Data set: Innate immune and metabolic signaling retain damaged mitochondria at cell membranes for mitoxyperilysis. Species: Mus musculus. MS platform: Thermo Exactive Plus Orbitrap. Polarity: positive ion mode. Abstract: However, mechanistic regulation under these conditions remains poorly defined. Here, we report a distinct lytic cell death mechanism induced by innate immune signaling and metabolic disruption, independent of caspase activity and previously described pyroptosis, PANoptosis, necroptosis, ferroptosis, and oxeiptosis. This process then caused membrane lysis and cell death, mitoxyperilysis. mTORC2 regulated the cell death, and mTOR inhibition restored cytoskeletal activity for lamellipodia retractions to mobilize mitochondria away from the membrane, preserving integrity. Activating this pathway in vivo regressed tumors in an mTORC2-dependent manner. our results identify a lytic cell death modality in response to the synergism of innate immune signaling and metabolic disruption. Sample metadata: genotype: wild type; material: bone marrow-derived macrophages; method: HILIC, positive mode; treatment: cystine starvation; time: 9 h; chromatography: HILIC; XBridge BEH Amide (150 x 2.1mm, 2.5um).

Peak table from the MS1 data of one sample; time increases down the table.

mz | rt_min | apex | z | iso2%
258.997 | 29.83 | 2.7e5 | - | -
155.974 | 30.20 | 1.0e6 | - | -
240.987 | 30.20 | 3.1e5 | - | -
155.974 | 30.48 | 2.0e6 | - | -
529.890 | 30.48 | 1.2e6 | 1 | -
547.900 | 30.48 | 9.4e5 | 1 | -
173.985 | 30.48 | 8.4e5 | - | -
565.910 | 30.48 | 2.4e5 | - | -
527.895 | 30.48 | 2.3e5 | - | -
200.023 | 30.52 | 7.3e5 | 1 | -
173.985 | 30.84 | 2.2e6 | 1 | -
132.958 | 30.84 | 4.0e5 | - | -
153.979 | 30.84 | 2.9e5 | - | -
197.001 | 30.84 | 2.6e5 | - | -
232.998 | 30.84 | 2.5e5 | - | -
261.100 | 30.96 | 4.0e5 | - | -
158.996 | 31.16 | 1.5e6 | - | -
177.007 | 31.16 | 7.8e5 | - | -
217.049 | 31.16 | 4.0e5 | - | -
180.978 | 31.16 | 3.7e5 | - | -
176.023 | 31.20 | 8.1e5 | - | -
116.986 | 31.24 | 9.0e5 | - | -
256.964 | 31.81 | 4.2e5 | - | -
132.958 | 32.50 | 1.3e6 | - | -
153.979 | 32.50 | 7.5e5 | - | -
197.001 | 32.50 | 6.8e5 | - | -
232.998 | 32.50 | 6.3e5 | - | -
525.895 | 32.50 | 5.1e5 | - | -
543.906 | 32.50 | 4.6e5 | - | -
191.995 | 32.50 | 4.3e5 | - | -
114.947 | 32.50 | 3.9e5 | - | -
191.971 | 32.50 | 3.8e5 | - | -
131.974 | 32.50 | 3.6e5 | - | -
156.975 | 32.50 | 3.1e5 | - | -
171.989 | 32.50 | 3.0e5 | - | -
214.987 | 32.50 | 2.9e5 | - | -
111.984 | 32.50 | 2.8e5 | - | -
272.936 | 32.50 | 2.4e5 | - | -
188.176 | 32.90 | 2.6e5 | - | -
165.139 | 33.43 | 3.6e5 | - | -
